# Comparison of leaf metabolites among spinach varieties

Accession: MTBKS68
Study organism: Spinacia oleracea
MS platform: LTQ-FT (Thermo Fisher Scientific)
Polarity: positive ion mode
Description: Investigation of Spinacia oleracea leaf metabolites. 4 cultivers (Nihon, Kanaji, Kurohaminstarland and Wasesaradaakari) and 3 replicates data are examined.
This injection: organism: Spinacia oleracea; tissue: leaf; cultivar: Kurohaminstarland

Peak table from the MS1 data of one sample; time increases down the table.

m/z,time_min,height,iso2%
376.042,43.62,3.0e4,-
1388.828,43.62,3.0e4,-
390.773,43.62,1.4e4,-
806.570,43.62,9.6e3,-
776.508,43.62,5.8e3,-
782.527,43.65,2.6e4,-
260.189,43.70,9.6e3,-
390.260,43.70,8.4e3,-
940.598,43.70,8.4e3,-
782.592,43.70,7.0e3,-
938.617,43.70,6.1e3,-
142.097,43.72,2.0e4,-
260.183,43.72,1.1e4,-
390.261,43.72,7.3e3,-
380.025,43.72,6.1e3,-
1118.659,43.72,5.8e3,-
389.271,43.75,2.5e4,-
1495.696,43.75,1.3e4,-
938.545,43.75,7.7e3,-
390.278,43.77,5.3e4,-
877.540,43.77,9.8e3,-
376.031,43.80,2.5e4,-
714.521,43.80,1.2e4,-
188.020,43.80,1.0e4,-
843.455,43.82,1.1e4,-
976.551,43.82,6.6e3,-
1390.834,43.85,1.1e4,-
260.179,43.85,8.0e3,-
389.277,43.85,7.8e3,-
389.777,43.85,7.1e3,-
249.206,43.87,1.4e4,-
655.512,43.87,1.0e4,-
715.483,43.87,5.9e3,-
937.636,43.87,5.1e3,-
390.279,43.90,4.1e4,-
142.097,43.90,1.5e4,-
540.599,43.90,8.5e3,-
775.553,43.90,8.2e3,-
753.526,43.95,1.7e4,-
522.355,43.97,4.0e4,-
610.268,43.97,7.6e3,-
394.340,44.00,1.3e4,-
376.031,44.07,2.0e4,-
142.097,44.07,1.4e4,-
539.621,44.07,1.1e4,-
781.468,44.07,3.7e3,-
409.754,44.10,1.1e4,-
782.590,44.10,6.0e3,-
380.024,44.10,5.3e3,-
236.184,44.12,3.5e4,-
390.780,44.12,1.9e4,-
389.272,44.12,1.7e4,-
188.019,44.12,9.1e3,-
779.575,44.12,7.3e3,-
335.258,44.12,4.1e3,-
266.232,44.15,2.9e4,-
975.545,44.15,1.3e4,-
780.612,44.15,6.4e3,-
780.665,44.17,4.7e3,-
812.419,44.20,8.8e3,-
462.394,44.22,2.0e4,-
778.477,44.22,1.5e4,-
188.019,44.22,8.4e3,-
715.485,44.22,7.5e3,-
780.479,44.25,1.0e4,-
810.434,44.25,7.5e3,-
614.498,44.25,5.1e3,-
938.543,44.27,4.1e3,-
617.514,44.30,1.4e4,-
394.332,44.30,9.3e3,-
260.179,44.30,6.5e3,-
540.600,44.32,6.1e3,-
142.097,44.35,1.4e4,-
389.772,44.35,9.9e3,-
390.780,44.37,1.6e4,-
811.381,44.37,7.8e3,-
392.300,44.37,6.8e3,-
392.276,44.37,5.4e3,-
236.184,44.40,4.2e4,-
752.522,44.40,2.7e4,-
756.554,44.40,1.2e4,-
143.117,44.40,9.5e3,-
613.492,44.43,1.0e4,-
304.641,44.43,7.6e3,-
390.278,44.45,3.5e4,-
609.240,44.45,4.8e3,-
954.641,44.48,1.0e4,-
782.577,44.48,1.0e4,-
610.298,44.48,7.6e3,-
143.118,44.48,7.5e3,-
470.357,44.50,8.9e3,-
390.278,44.53,3.3e4,-
958.647,44.53,1.1e4,-
377.045,44.53,5.4e3,-
610.269,44.53,5.3e3,-
380.037,44.53,5.0e3,-
1103.702,44.55,1.1e4,-
818.508,44.55,4.3e3,-
658.416,44.58,1.4e4,-
1495.706,44.58,1.4e4,-
623.378,44.58,7.8e3,-
260.189,44.58,5.4e3,-
236.178,44.58,3.8e3,-
463.397,44.60,8.1e3,-
610.211,44.60,7.4e3,-
810.448,44.60,3.4e3,-
959.647,44.63,1.0e4,-
777.541,44.63,8.0e3,-
941.620,44.63,5.4e3,-
742.538,44.66,4.3e4,-
780.439,44.66,4.6e3,-
376.042,44.68,2.5e4,-
714.521,44.68,8.5e3,-
954.641,44.68,4.7e3,-
778.477,44.71,5.9e3,-
390.780,44.73,1.5e4,-
409.754,44.73,1.1e4,-
188.019,44.73,9.2e3,-
357.254,44.73,8.0e3,-
142.097,44.84,1.5e4,-
755.542,44.84,6.9e3,-
541.281,44.86,2.3e4,-
811.381,44.86,7.2e3,-
838.551,44.86,6.7e3,-
389.773,44.86,5.1e3,-
781.543,44.89,5.4e4,-
236.184,44.89,3.9e4,-
390.278,44.89,3.0e4,-
469.353,44.89,2.4e4,-
743.542,44.89,1.8e4,-
810.399,44.89,1.0e4,-
1125.686,44.89,7.5e3,-
553.596,44.92,1.0e4,-
608.267,44.92,7.2e3,-
522.355,44.94,5.2e4,-
666.603,44.94,8.1e3,-
376.023,44.94,3.8e3,-
470.357,44.97,1.1e4,-
622.274,44.97,5.3e3,-
818.413,44.97,4.5e3,-
394.329,45.00,9.3e3,-
762.492,45.02,1.4e4,-
975.541,45.02,6.3e3,-
610.268,45.02,4.3e3,-
636.423,45.05,8.5e3,-
189.017,45.05,4.4e3,-
811.919,45.08,2.1e4,-
249.206,45.08,1.5e4,-
392.288,45.08,6.8e3,-
610.298,45.08,6.3e3,-
810.935,45.08,5.2e3,-
142.097,45.11,1.3e4,-
327.271,45.11,8.0e3,-
541.298,45.13,4.4e3,-
390.278,45.16,2.3e4,-
470.357,45.16,1.2e4,-
236.184,45.19,3.8e4,-
785.620,45.19,7.8e3,-
266.232,45.21,2.4e4,-
382.029,45.21,1.1e4,-
786.577,45.21,7.8e3,-
540.598,45.21,7.2e3,-
782.577,45.21,7.1e3,-
260.183,45.21,5.0e3,-
142.097,45.24,1.1e4,-
1125.686,45.24,9.5e3,-
390.286,45.24,7.6e3,-
378.046,45.24,4.9e3,-
390.271,45.30,1.0e4,-
390.780,45.35,1.0e4,-
551.424,45.35,8.7e3,-
1392.857,45.35,6.3e3,-
377.041,45.38,4.6e4,-
811.381,45.38,6.7e3,-
780.602,45.40,7.4e3,-
610.268,45.40,5.9e3,-
728.499,45.43,4.5e3,-
377.041,45.46,4.4e4,-
469.353,45.46,2.7e4,-
376.042,45.46,2.2e4,-
660.424,45.46,1.4e4,-
382.029,45.46,9.9e3,-
142.097,45.46,9.8e3,-
602.411,45.49,7.9e3,-
785.526,45.49,4.1e3,-
621.270,45.52,1.9e4,-
752.513,45.52,1.2e4,-
394.325,45.52,6.2e3,-
1134.744,45.52,5.2e3,-
1495.696,45.54,1.2e4,-
1125.683,45.54,7.8e3,-
376.031,45.57,3.2e4,-
782.544,45.57,1.0e4,-
1123.617,45.57,5.1e3,-
236.184,45.60,4.0e4,-
266.232,45.60,2.1e4,-
603.431,45.60,2.0e4,-
390.282,45.60,1.6e4,-
601.435,45.60,1.3e4,-
304.641,45.60,9.6e3,-
188.019,45.60,8.4e3,-
784.523,45.60,7.8e3,-
750.478,45.62,7.6e3,-
583.414,45.65,3.0e4,-
601.408,45.65,1.2e4,-
1389.829,45.65,6.1e3,-
822.564,45.68,9.3e3,-
235.165,45.68,6.9e3,-
394.333,45.68,6.3e3,-
392.300,45.68,4.9e3,-
728.537,45.68,4.8e3,-
601.443,45.68,4.5e3,-
751.510,45.71,4.1e4,-
235.177,45.71,1.4e4,-
755.541,45.71,6.3e3,-
377.033,45.71,3.5e3,-
236.184,45.74,3.6e4,-
392.287,45.74,7.2e3,-
188.017,45.74,5.5e3,-
392.283,45.77,7.1e3,-
806.566,45.77,5.6e3,-
837.549,45.79,1.5e4,-
650.438,45.79,7.9e3,-
347.076,45.79,5.8e3,-
377.041,45.82,5.2e4,-
756.554,45.82,8.5e3,-
781.495,45.82,6.5e3,-
785.605,45.85,1.2e4,-
236.184,45.91,3.4e4,-
249.181,45.91,6.5e3,-
810.433,45.94,8.9e3,-
142.097,45.97,9.2e3,-
853.495,45.97,8.8e3,-
658.416,45.97,8.5e3,-
540.599,45.97,5.8e3,-
390.278,46.00,1.5e4,-
779.563,46.00,4.5e3,-
379.038,46.03,3.1e4,-
838.552,46.03,1.0e4,-
888.531,46.03,8.4e3,-
755.542,46.03,7.0e3,-
266.227,46.03,4.6e3,-
1388.826,46.06,6.0e3,-
378.030,46.11,1.7e4,-
142.097,46.11,8.9e3,-
540.620,46.11,6.5e3,-
541.615,46.14,6.8e3,-
747.573,46.14,4.8e3,-
676.418,46.17,7.3e3,-
779.507,46.17,5.2e3,-
811.382,46.17,4.6e3,-
1118.656,46.17,4.4e3,-
672.423,46.20,7.0e3,-
540.935,46.23,6.0e3,-
741.498,46.23,4.0e3,-
390.278,46.26,9.9e3,-
1392.855,46.26,8.3e3,-
551.351,46.26,7.9e3,-
143.118,46.26,5.2e3,-
728.549,46.26,3.7e3,-
188.019,46.29,8.9e3,-
249.206,46.29,8.1e3,-
253.086,46.32,7.2e3,-
377.041,46.35,4.7e4,-
236.184,46.35,3.5e4,-
842.563,46.35,9.7e3,-
810.433,46.38,7.2e3,-
565.404,46.44,3.9e4,-
327.271,46.44,9.0e3,-
729.526,46.47,4.7e4,-
608.268,46.47,6.5e3,-
785.621,46.47,5.5e3,-
624.387,46.50,1.0e4,-
1139.582,46.50,6.6e3,-
390.285,46.50,5.2e3,-
796.593,46.53,7.0e3,-
740.538,46.53,6.8e3,-
249.181,46.53,6.8e3,-
1100.714,46.53,5.2e3,-
540.934,46.56,6.1e3,-
376.032,46.59,2.5e4,-
810.935,46.59,4.2e3,-
142.097,46.62,7.9e3,-
390.278,46.62,7.8e3,-
1123.619,46.62,5.6e3,-
742.528,46.65,1.5e4,-
143.118,46.65,5.0e3,-
378.046,46.65,4.3e3,-
810.449,46.65,4.3e3,-
1071.569,46.68,1.1e4,-
711.495,46.68,6.5e3,-
602.412,46.71,9.0e3,-
781.575,46.71,8.2e3,-
632.393,46.71,6.3e3,-
601.435,46.74,1.8e4,-
1214.780,46.74,7.3e3,-
728.497,46.74,7.1e3,-
779.565,46.74,3.8e3,-
617.513,46.77,5.7e3,-
391.284,46.77,5.1e3,-
854.575,46.80,8.0e3,-
583.414,46.83,3.0e4,-
601.407,46.86,1.7e4,-
599.409,46.86,1.5e4,-
740.494,46.89,9.5e3,-
338.341,46.89,8.6e3,-
633.415,46.89,6.6e3,-
729.497,46.89,5.8e3,-
728.491,46.89,5.6e3,-
601.443,46.89,4.8e3,-
236.184,46.92,4.0e4,-
541.281,46.92,2.1e4,-
280.248,46.92,7.1e3,-
379.031,46.92,3.7e3,-
377.041,46.95,4.8e4,-
635.430,46.95,4.5e4,-
266.232,46.95,2.0e4,-
359.076,46.95,5.4e3,-
617.398,46.95,3.8e3,-
249.206,46.98,8.1e3,-
610.296,46.98,7.8e3,-
469.323,46.98,5.6e3,-
810.934,46.98,5.4e3,-
786.609,47.01,4.4e3,-
1139.593,47.04,4.4e3,-
785.620,47.04,4.1e3,-
779.564,47.04,3.3e3,-
838.552,47.07,7.3e3,-
755.541,47.07,7.1e3,-
609.263,47.13,1.4e4,-
188.019,47.13,8.9e3,-
235.165,47.13,8.6e3,-
708.459,47.16,1.2e4,-
541.615,47.16,7.1e3,-
1140.655,47.19,3.0e4,-
740.537,47.19,8.4e3,-
553.261,47.19,8.3e3,-
540.933,47.19,5.0e3,-
380.023,47.19,4.9e3,-
811.436,47.19,4.3e3,-
117.590,47.19,4.2e3,-
1118.656,47.19,4.1e3,-
279.159,47.22,8.5e3,-
189.018,47.22,7.4e3,-
143.118,47.22,6.7e3,-
617.514,47.22,5.3e3,-
716.496,47.25,7.4e3,-
1123.613,47.25,6.4e3,-
345.282,47.25,5.6e3,-
778.504,47.25,3.5e3,-
551.351,47.28,8.7e3,-
570.325,47.28,8.1e3,-
1140.590,47.28,4.7e3,-
142.097,47.31,7.2e3,-
811.382,47.31,6.0e3,-
553.595,47.34,5.4e3,-
236.184,47.37,4.1e4,-
727.363,47.37,8.6e3,-
768.562,47.40,1.1e4,-
188.019,47.40,9.8e3,-
608.268,47.40,7.4e3,-
1139.584,47.40,4.3e3,-
376.042,47.43,2.1e4,-
266.232,47.43,1.8e4,-
249.181,47.46,8.6e3,-
378.029,47.46,7.9e3,-
1218.774,47.46,7.5e3,-
1253.533,47.46,6.2e3,-
570.827,47.46,5.6e3,-
236.176,47.49,5.5e3,-
698.447,47.52,3.0e4,-
663.410,47.52,1.3e4,-
796.594,47.52,6.3e3,-
380.037,47.52,5.4e3,-
658.408,47.56,1.1e4,-
613.483,47.59,6.2e3,-
390.278,47.59,6.1e3,-
626.477,47.62,1.5e4,-
589.482,47.65,6.2e3,-
1102.637,47.65,3.3e3,-
304.641,47.68,8.5e3,-
1184.166,47.71,2.1e4,-
754.539,47.71,1.9e4,-
235.183,47.71,1.6e4,-
784.618,47.71,1.4e4,-
1184.667,47.71,1.1e4,-
746.570,47.74,1.5e4,-
781.542,47.74,1.1e4,-
786.557,47.74,9.0e3,-
394.333,47.74,8.2e3,-
1105.668,47.74,6.7e3,-
142.097,47.74,6.6e3,-
783.563,47.74,4.6e3,-
1214.781,47.77,9.9e3,-
756.555,47.77,6.3e3,-
826.539,47.80,2.2e4,-
249.206,47.80,9.2e3,-
383.258,47.80,8.9e3,-
778.522,47.80,7.0e3,-
392.287,47.80,6.6e3,-
